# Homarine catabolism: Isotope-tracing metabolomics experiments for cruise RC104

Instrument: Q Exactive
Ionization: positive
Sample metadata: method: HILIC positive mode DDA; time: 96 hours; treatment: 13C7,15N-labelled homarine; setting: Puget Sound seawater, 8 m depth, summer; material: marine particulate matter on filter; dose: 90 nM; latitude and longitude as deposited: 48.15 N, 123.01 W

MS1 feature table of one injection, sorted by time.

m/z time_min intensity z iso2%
124.0707 6.01 2.0e4 - -
138.1693 6.03 5.2e4 - -
92.0498 6.03 3.6e4 - -
128.9534 6.03 1.9e4 - -
123.6499 6.03 1.7e4 - -
123.6283 6.05 2.4e4 - -
138.2048 6.07 4.3e4 - -
141.0648 6.07 4.2e4 - -
138.0332 6.09 6.0e4 - -
137.0472 6.09 3.9e4 - -
202.1217 6.09 3.4e4 - -
138.0135 6.09 3.3e4 - -
82.0530 6.09 2.2e4 - -
137.9397 6.11 5.9e4 - -
138.0804 6.11 5.7e4 - -
138.0992 6.11 4.4e4 - -
219.0794 6.11 3.7e4 - -
138.0941 6.11 3.5e4 - -
246.1445 6.13 6.0e4 - -
297.0840 6.13 5.4e4 - -
168.0572 6.13 4.5e4 - -
282.1193 6.13 4.2e4 - -
100.0792 6.15 7.0e4 - -
203.1313 6.15 6.9e4 - -
91.0421 6.15 6.2e4 - -
110.0602 6.15 5.8e4 - -
60.0644 6.15 4.9e4 - -
124.0406 6.15 4.3e4 - -
308.1599 6.15 3.7e4 - -
123.6064 6.15 2.1e4 - -
146.5330 6.16 6.9e4 - -
145.6194 6.16 6.6e4 - -
102.0917 6.16 2.2e4 - -
205.1181 6.19 3.8e4 - -
138.6348 6.19 3.7e4 - -
384.3577 6.19 3.2e4 - -
123.6521 6.19 2.6e4 - -
100.0855 6.20 4.8e4 - -
492.3228 6.20 4.3e4 - -
79.0421 6.20 4.2e4 - -
140.9590 6.20 4.0e4 - -
138.2053 6.22 7.6e4 - -
141.0584 6.22 7.4e4 - -
78.0343 6.22 7.4e4 - -
212.1431 6.22 5.6e4 - -
102.0585 6.22 5.3e4 - -
391.2834 6.22 4.3e4 - -
84.0579 6.24 7.3e4 - -
196.0036 6.24 7.3e4 - -
146.1171 6.24 4.4e4 - -
274.2735 6.24 3.1e4 - -
167.0831 6.26 3.8e4 - -
60.0581 6.26 2.4e4 - -
269.1604 6.26 2.1e4 - -
174.1362 6.28 7.9e4 - -
195.0875 6.28 7.8e4 - -
138.0728 6.28 7.5e4 - -
286.2119 6.28 2.8e4 - -
69.0454 6.30 3.7e4 - -
126.0661 6.30 2.4e4 - -
138.1405 6.32 5.1e4 - -
198.1850 6.32 3.7e4 - -
336.3253 6.32 1.8e4 - -
60.0451 6.34 3.7e4 - -
198.1275 6.34 3.3e4 - -
210.1333 6.34 2.6e4 - -
267.0583 6.34 2.1e4 - -
398.3734 6.36 5.3e4 - -
107.0606 6.36 2.1e4 - -
165.0620 6.38 6.6e4 - -
128.1309 6.38 4.8e4 - -
62.0374 6.38 3.4e4 - -
175.1227 6.38 2.8e4 - -
340.2670 6.38 2.7e4 - -
384.3577 6.38 2.3e4 - -
331.0624 6.38 1.9e4 - -
158.1174 6.40 5.1e4 - -
184.0677 6.40 3.5e4 - -
289.0402 6.40 1.6e4 - -
94.5458 6.40 1.5e4 - -
191.1751 6.42 3.8e4 - -
178.0608 6.42 3.2e4 - -
275.0746 6.42 2.8e4 - -
144.0805 6.42 2.6e4 - -
385.1463 6.42 1.7e4 - -
125.0710 6.42 1.5e4 - -
181.0394 6.44 2.8e4 - -
217.0693 6.44 2.2e4 - -
104.1073 6.44 1.6e4 - -
122.0691 6.44 1.1e4 - -
317.1813 6.46 1.4e4 - -
138.0243 6.48 5.4e4 - -
174.1123 6.48 4.6e4 - -
315.3001 6.48 1.9e4 - -
101.0712 6.48 1.2e4 - -
127.1247 6.48 1.0e4 - -
219.1336 6.48 9.1e3 - -
138.4756 6.51 6.4e4 - -
81.0453 6.51 5.2e4 - -
218.1384 6.51 3.5e4 - -
